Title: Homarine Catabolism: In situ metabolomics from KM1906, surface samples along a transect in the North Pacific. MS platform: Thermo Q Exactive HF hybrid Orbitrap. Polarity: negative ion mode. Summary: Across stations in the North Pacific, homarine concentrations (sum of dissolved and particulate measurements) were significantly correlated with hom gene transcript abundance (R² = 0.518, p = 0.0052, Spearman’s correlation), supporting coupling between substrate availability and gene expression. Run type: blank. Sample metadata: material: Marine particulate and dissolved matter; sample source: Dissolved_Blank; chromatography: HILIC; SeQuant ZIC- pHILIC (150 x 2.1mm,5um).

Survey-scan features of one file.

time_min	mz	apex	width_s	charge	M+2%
0.08	148.112	3.1e5	16	-	-
0.08	211.278	2.4e5	12	-	-
0.08	98.024	2.3e5	7	-	-
0.08	212.241	2.3e5	5	-	-
0.08	227.192	2.3e5	5	-	-
0.08	212.876	2.2e5	11	-	-
0.08	157.011	1.6e5	9	-	-
0.08	72.008	1.5e5	6	-	-
0.08	185.010	1.3e5	6	-	-
0.10	148.051	3.0e5	4	-	-
0.10	121.051	2.8e5	4	-	-
0.10	131.035	2.6e5	4	-	-
0.10	105.045	2.5e5	4	-	-
0.10	117.018	2.4e5	12	-	-
0.10	95.024	1.9e5	4	-	-
0.10	107.024	1.8e5	5	-	-
0.11	92.024	3.2e5	4	-	-
0.11	82.029	2.9e5	4	-	-
0.11	65.013	2.4e5	4	-	-
0.11	134.035	2.4e5	6	-	-
0.11	120.056	2.3e5	4	-	-
0.11	136.051	2.2e5	6	-	-
0.11	111.055	2.2e5	8	-	-
0.11	86.024	2.2e5	14	-	-
0.11	123.055	2.0e5	5	-	-
0.11	150.066	1.8e5	8	-	-
0.11	112.998	1.2e5	22	-	-
0.11	123.949	6.1e4	19	-	-
0.13	61.115	1.9e5	10	-	-
0.13	165.018	1.1e5	7	-	-
0.13	212.882	9.2e4	8	-	-
0.14	61.036	1.0e5	6	-	-
0.16	146.097	1.2e5	17	-	-
0.16	100.039	1.2e5	22	-	-
0.20	215.082	9.4e4	9	-	-
0.24	102.055	1.4e5	17	-	-
0.27	61.001	3.1e5	10	-	-
0.27	167.057	9.1e4	10	-	-
0.28	80.011	1.1e5	88	-	-
0.28	172.007	7.1e4	10	-	-
0.28	272.884	6.4e4	7	-	-
0.28	292.192	5.3e4	7	-	-
0.30	227.176	1.3e5	9	-	-
0.30	258.921	8.1e4	7	-	-
0.31	152.035	6.7e4	6	-	-
0.33	61.018	2.9e5	9	-	-
0.34	154.086	1.4e5	86	-	-
0.37	145.051	2.7e5	9	-	-
0.37	121.051	2.1e5	10	-	-
0.37	130.040	1.8e5	7	-	-
0.37	133.051	1.7e5	7	-	-
0.37	99.019	1.5e5	6	-	-
0.37	97.040	1.4e5	7	-	-
0.37	95.024	1.3e5	8	-	-
0.39	96.008	8.0e4	14	-	-
0.41	122.966	1.1e5	35	-	-
0.41	87.008	6.8e4	11	-	-
0.42	227.173	8.4e4	8	-	-
0.42	124.016	5.7e4	7	-	-
0.44	157.011	9.6e4	45	-	-
0.45	212.131	1.8e5	14	-	-
0.45	113.060	7.0e4	40	-	-
0.48	84.008	1.9e5	86	-	-
0.53	206.163	9.1e4	27	-	-
0.56	61.001	2.7e5	10	-	-
0.56	114.019	1.1e5	19	-	-
0.56	107.043	1.1e5	11	-	-
0.56	100.039	5.7e4	6	-	-
0.56	72.992	5.0e4	12	-	-
0.56	298.914	4.9e4	6	-	-
0.58	227.202	8.3e4	16	-	-
0.58	101.023	7.8e4	7	-	-
0.58	215.081	5.4e4	5	-	-
0.59	61.998	2.4e5	55	-	-
0.59	144.975	5.8e4	10	-	-
0.59	164.035	5.0e4	8	-	-
0.59	123.947	4.8e4	6	-	-
0.61	68.013	1.2e5	11	-	-
0.61	124.051	1.0e5	13	-	-
0.61	150.066	9.1e4	13	-	-
0.61	99.019	8.1e4	9	-	-
0.61	96.008	5.8e4	8	-	-
0.63	168.049	8.3e4	73	-	-
0.64	92.024	1.9e5	24	-	-
0.67	61.036	7.9e4	16	-	-
0.67	146.024	7.4e4	11	-	-
0.69	105.045	1.2e5	9	-	-
0.69	138.066	8.8e4	9	-	-
0.69	118.040	8.4e4	9	-	-
0.69	95.024	7.8e4	21	-	-
0.69	170.027	6.9e4	19	-	-
0.71	95.975	1.0e5	62	-	-
0.71	115.003	5.9e4	10	-	-
0.71	123.968	4.9e4	5	-	-
0.71	93.018	4.8e4	8	-	-
0.74	152.035	7.8e4	24	-	-
0.74	228.932	6.4e4	7	-	-
0.74	112.998	6.2e4	21	-	-
0.74	172.007	5.8e4	16	-	-
0.77	146.097	7.7e4	28	-	-
0.77	61.969	7.3e4	23	-	-
0.78	239.140	1.2e5	84	-	-
0.78	143.071	6.8e4	37	-	-
0.78	124.035	5.0e4	7	-	-
0.81	61.018	3.1e5	21	-	-
0.81	212.241	1.6e5	18	-	-
0.81	227.156	1.1e5	8	-	-
0.81	63.961	7.6e4	27	-	-
0.83	212.132	1.8e5	32	-	-
0.83	169.098	8.5e4	8	-	-
0.84	227.151	1.1e5	7	-	-
0.86	101.023	1.0e5	14	-	-
0.86	77.968	9.9e4	11	-	-
0.89	132.056	3.0e5	7	-	-
0.91	212.015	1.4e5	6	-	-
0.94	228.050	7.2e4	7	-	-
0.95	228.932	7.2e4	19	-	-
0.95	155.071	6.9e4	10	-	-
0.95	166.957	4.7e4	6	-	-
0.97	215.082	8.0e4	8	-	-
0.97	146.024	5.6e4	10	-	-
0.98	169.086	9.4e4	24	-	-
0.98	127.039	5.3e4	11	-	-
1.00	109.040	3.0e5	7	-	-
1.05	227.147	1.1e5	8	-	-
1.05	134.972	8.4e4	10	-	-
1.06	61.036	6.9e4	11	-	-
1.09	238.127	7.1e4	9	-	-
1.11	167.057	1.0e5	69	-	-
1.11	208.934	5.8e4	5	-	-
1.11	165.040	4.4e4	8	-	-
1.12	227.142	1.0e5	7	-	-
1.12	92.024	9.2e4	8	-	-
1.12	114.019	8.0e4	31	-	-
1.14	215.082	8.3e4	12	-	-
1.14	227.202	8.1e4	21	-	-
1.15	155.946	7.8e4	32	-	-
1.17	122.071	9.8e4	25	-	-
1.17	87.008	5.5e4	23	-	-
1.17	143.070	5.4e4	12	-	-
1.17	155.070	4.9e4	7	-	-
1.18	284.268	1.0e5	69	-	-
1.20	61.998	2.6e5	29	-	-
1.20	292.892	1.0e5	21	-	-
1.20	78.966	9.6e4	76	-	-
1.23	188.939	9.8e4	72	-	-
1.23	122.966	8.0e4	41	-	-
1.25	111.055	1.1e5	4	-	-
1.25	166.957	6.3e4	10	-	-
1.25	208.934	5.9e4	8	-	-
1.27	227.136	9.4e4	19	-	-
1.27	170.996	5.7e4	11	-	-
1.31	113.060	6.5e4	19	-	-
1.33	134.035	1.2e5	22	-	-
1.33	121.051	1.2e5	17	-	-
1.33	133.051	1.2e5	15	-	-
1.33	118.040	1.1e5	13	-	-
1.33	130.040	1.1e5	19	-	-
1.33	61.027	5.3e4	15	-	-
1.34	206.046	5.9e4	9	-	-
1.37	91.029	3.3e5	13	-	-
1.37	82.040	3.0e5	7	-	-
1.37	92.024	2.4e5	9	-	-
1.37	65.013	2.0e5	9	-	-
1.37	68.013	1.9e5	6	-	-
1.37	123.055	1.7e5	6	-	-
1.37	82.029	1.5e5	13	-	-
1.37	171.067	1.3e5	11	-	-
1.37	136.051	1.3e5	13	-	-
1.37	107.043	1.3e5	14	-	-
1.37	150.066	1.2e5	14	-	-
1.37	163.062	1.1e5	12	-	-
1.37	93.017	7.3e4	9	-	-
1.39	61.001	3.0e5	6	-	-
1.39	152.035	5.3e4	6	-	-
1.39	188.093	4.7e4	7	-	-
1.42	311.169	3.1e5	9	1	-
1.42	145.051	2.2e5	19	-	-
1.42	325.185	1.7e5	8	-	-
1.42	101.023	6.6e4	12	-	-
1.42	169.086	6.3e4	14	-	-
1.42	435.958	6.0e4	6	-	-
1.42	146.024	5.8e4	17	-	-
1.42	358.881	5.6e4	8	-	-
1.44	297.153	1.7e5	9	-	-
1.44	63.961	8.1e4	34	-	-
1.44	96.008	5.3e4	10	-	-
1.45	249.977	2.2e5	88	-	-
1.45	239.060	9.5e4	8	-	-
1.45	72.008	5.5e4	8	-	-
1.47	132.056	3.0e5	8	-	-
1.47	165.040	1.5e5	9	-	-
1.47	301.130	9.3e4	6	-	-
1.47	61.969	7.2e4	16	-	-
1.49	134.972	5.9e4	11	-	-
1.49	88.003	4.8e4	8	-	-
1.50	105.045	1.3e5	20	-	-
1.50	103.998	1.2e5	28	-	-
1.50	61.036	7.2e4	5	-	-
1.50	99.019	6.6e4	4	-	-
1.52	168.989	2.6e5	5	-	-
1.52	195.139	1.5e5	6	-	-
1.52	212.979	1.2e5	6	-	-
1.52	234.932	1.1e5	72	-	-
1.52	298.130	1.1e5	8	-	-
1.52	68.013	8.1e4	5	-	-
1.53	239.129	2.1e5	8	-	-
1.53	227.202	1.6e5	9	-	-
1.55	213.186	1.7e5	7	-	-
1.55	225.150	1.0e5	6	-	-
1.60	267.160	2.5e5	7	-	-
1.60	215.082	2.4e5	16	-	-
1.60	135.034	1.9e5	8	-	-
1.61	211.133	3.4e5	10	-	-
1.63	211.067	3.2e5	9	-	-
1.63	63.961	2.6e5	10	-	-
1.64	173.957	2.1e5	30	-	-
1.66	235.121	2.8e5	63	-	-
1.66	256.236	2.1e5	105	-	-
1.66	213.149	2.0e5	12	-	-
1.66	283.638	1.9e5	20	-	-
1.67	227.128	3.2e5	12	-	-
1.67	124.010	1.8e5	7	-	-
1.69	91.980	2.0e5	8	-	-
1.70	183.138	2.8e5	10	-	-
1.75	157.086	2.4e5	9	-	-
1.77	199.134	2.0e5	9	-	-
1.77	91.029	1.5e5	5	-	-
1.77	81.045	1.3e5	8	-	-
1.78	310.902	1.8e5	23	-	-
1.78	146.024	7.9e4	5	-	-
1.78	113.096	7.9e4	7	-	-
1.80	174.954	1.5e5	16	-	-
1.81	196.170	1.7e5	10	-	-
1.81	80.011	1.2e5	39	-	-
1.81	181.123	8.8e4	13	-	-
1.83	232.924	3.1e5	62	-	-
1.83	292.891	1.4e5	14	-	-
1.83	166.050	1.1e5	8	-	-
1.83	71.013	1.0e5	88	-	-
1.83	283.630	1.0e5	60	-	-
1.84	194.939	2.9e5	20	-	-
1.84	163.076	2.3e5	7	-	-
1.84	235.953	2.0e5	22	-	-
1.84	221.154	9.1e4	17	-	-
1.84	117.018	6.1e4	4	-	-
1.86	143.070	1.5e5	14	-	-
1.86	238.051	1.2e5	10	-	-
1.87	129.055	1.4e5	7	-	-
1.87	63.961	6.8e4	7	-	-
1.89	167.107	1.5e5	26	-	-
1.89	107.049	1.5e5	10	-	-
1.89	99.044	1.0e5	32	-	-
1.89	123.963	5.4e4	6	-	-
1.90	185.118	3.1e5	13	-	-
1.90	227.121	1.3e5	11	-	-
1.90	201.149	6.5e4	7	-	-
1.92	217.017	1.1e5	4	-	-
1.92	258.921	9.7e4	26	-	-
1.93	155.107	3.4e5	12	-	-
1.93	120.056	2.4e5	16	-	-
1.93	157.051	1.7e5	8	-	-
1.93	122.071	1.1e5	8	-	-
1.93	197.081	1.0e5	22	-	-
1.93	189.113	9.4e4	6	-	-
1.95	201.113	3.5e5	10	-	-
1.96	242.176	2.6e5	7	-	-
1.96	180.030	1.6e5	8	-	-
1.96	190.050	1.2e5	5	-	-
1.96	146.097	8.5e4	10	-	-
1.96	95.975	8.0e4	11	-	-
1.98	159.102	3.2e5	7	-	-
1.98	227.002	1.7e5	8	-	-
1.98	185.027	1.4e5	6	-	-
1.98	473.283	1.3e5	38	-	-
1.98	281.249	1.1e5	23	-	-
1.98	165.091	6.8e4	8	-	-
1.99	145.086	2.8e5	5	-	-
1.99	146.024	1.5e5	14	-	-
2.01	112.984	2.8e5	5	-	-
2.01	239.035	2.6e5	8	-	-
2.01	144.044	2.0e5	9	-	-
2.01	167.057	8.1e4	9	-	-
2.02	184.991	1.7e5	5	-	-
2.02	61.969	1.1e5	14	-	-
2.02	284.268	8.5e4	26	-	-
2.02	151.075	8.4e4	12	-	-
2.04	243.033	3.4e5	6	-	-
2.04	125.096	7.8e4	6	-	-
2.04	172.105	7.4e4	10	-	-
2.05	150.049	2.1e5	7	-	-
2.05	100.039	1.3e5	9	-	-
2.05	199.061	1.2e5	8	-	-
2.05	205.014	9.9e4	8	-	-
2.05	123.044	7.3e4	21	-	-
2.07	388.050	1.6e5	5	-	-
2.07	215.082	9.2e4	9	-	-
2.07	141.055	7.6e4	10	-	-
2.08	215.002	2.2e5	6	-	-
2.08	220.989	1.7e5	7	-	-
2.08	239.000	1.4e5	9	-	-
2.08	163.076	1.4e5	7	-	-
2.08	150.058	1.1e5	6	-	-
2.08	150.001	9.2e4	10	-	-
2.08	97.028	7.4e4	6	-	-
2.10	141.091	3.0e5	12	-	-
2.10	399.021	2.7e5	5	-	-
2.10	117.091	2.5e5	13	-	-
2.10	450.950	2.5e5	8	-	-
2.10	86.024	2.4e5	5	-	-
2.10	154.086	2.0e5	15	-	-
2.10	155.988	1.3e5	5	-	-
2.10	111.019	1.3e5	5	-	-
2.11	421.004	3.5e5	6	-	-
2.11	166.014	2.1e5	12	-	-
2.11	260.982	1.4e5	6	-	-
2.11	457.075	1.4e5	5	-	-
2.11	227.116	1.3e5	26	-	-
2.11	157.011	9.9e4	43	-	-
2.11	63.961	7.2e4	6	-	-
2.13	187.133	1.8e5	24	-	-
2.13	212.131	1.7e5	109	-	-
2.13	149.023	1.2e5	5	-	-
2.14	193.050	1.4e5	5	-	-
2.14	88.003	7.6e4	15	-	-
2.14	139.112	7.6e4	7	-	-
2.16	199.097	2.2e5	12	-	-
2.17	151.092	1.5e5	5	-	-
2.17	193.017	1.5e5	5	-	-
2.17	249.970	9.2e4	8	-	-
2.17	215.128	7.7e4	9	-	-
2.19	189.113	1.5e5	5	-	-
2.19	146.097	7.8e4	25	-	-
2.19	136.051	7.0e4	5	-	-
2.20	149.060	2.9e5	9	-	-
2.20	152.034	2.6e5	8	-	-
2.20	120.044	1.9e5	5	-	-
2.20	149.000	1.9e5	5	-	-
2.20	169.066	1.7e5	4	-	-
2.22	92.021	3.3e5	5	-	-
2.22	93.000	2.5e5	5	-	-
2.22	226.010	2.2e5	4	-	-
2.22	160.076	2.1e5	4	-	-
2.22	358.957	2.1e5	4	-	-
2.22	142.099	1.7e5	5	-	-
2.24	92.049	3.4e5	8	-	-
2.24	224.035	3.2e5	6	-	-
2.24	198.055	3.1e5	5	-	-
2.24	137.076	3.0e5	5	-	-
2.24	237.067	2.5e5	9	-	-
2.24	166.080	2.4e5	4	-	-
2.24	222.056	2.3e5	6	-	-
2.24	187.061	2.1e5	4	-	-
2.24	201.076	1.7e5	5	-	-
2.24	247.081	1.6e5	4	-	-
2.24	163.039	1.5e5	5	-	-
2.24	225.161	1.4e5	5	-	-
2.24	189.030	1.4e5	5	-	-
2.24	203.092	1.4e5	7	-	-
2.24	223.051	1.2e5	5	-	-
2.24	240.030	1.2e5	5	-	-
2.24	107.049	1.2e5	8	-	-
2.24	125.076	6.0e4	5	-	-
2.24	215.083	5.9e4	6	-	-
2.25	201.113	3.3e5	5	-	-
2.25	155.071	2.7e5	5	-	-
2.25	192.030	2.6e5	4	-	-
2.25	269.943	2.4e5	5	-	-
2.25	115.039	2.3e5	9	-	-
2.25	249.977	2.0e5	47	-	-
2.25	122.071	2.0e5	5	-	-
2.25	189.019	1.9e5	4	-	-
2.25	225.030	1.9e5	4	-	-
2.25	215.092	1.7e5	6	-	-
2.25	135.970	1.4e5	17	-	-
2.25	125.060	1.4e5	29	-	-
2.25	159.066	1.3e5	6	-	-
2.25	139.076	1.2e5	6	-	-
2.25	217.108	1.1e5	6	-	-
2.25	113.060	1.1e5	32	-	-
2.25	181.086	1.0e5	13	-	-
2.25	165.030	1.0e5	8	-	-
2.25	223.954	9.9e4	5	-	-
2.25	175.097	8.4e4	9	-	-
2.25	141.055	8.3e4	12	-	-
2.25	227.202	5.9e4	6	-	-
2.27	192.066	2.8e5	4	-	-
2.27	199.051	2.7e5	4	-	-
2.27	98.024	1.9e5	15	-	-
2.27	212.240	1.9e5	8	-	-
2.27	161.081	1.4e5	5	-	-
2.27	257.176	1.3e5	4	-	-
2.27	187.051	1.2e5	5	-	-
2.27	117.045	1.0e5	9	-	-
2.27	127.039	1.0e5	6	-	-
2.28	188.092	7.2e4	4	-	-
2.30	195.056	9.7e4	14	-	-
2.31	95.975	7.9e4	5	-	-
2.31	101.023	7.7e4	20	-	-
2.33	159.078	1.6e5	9	-	-
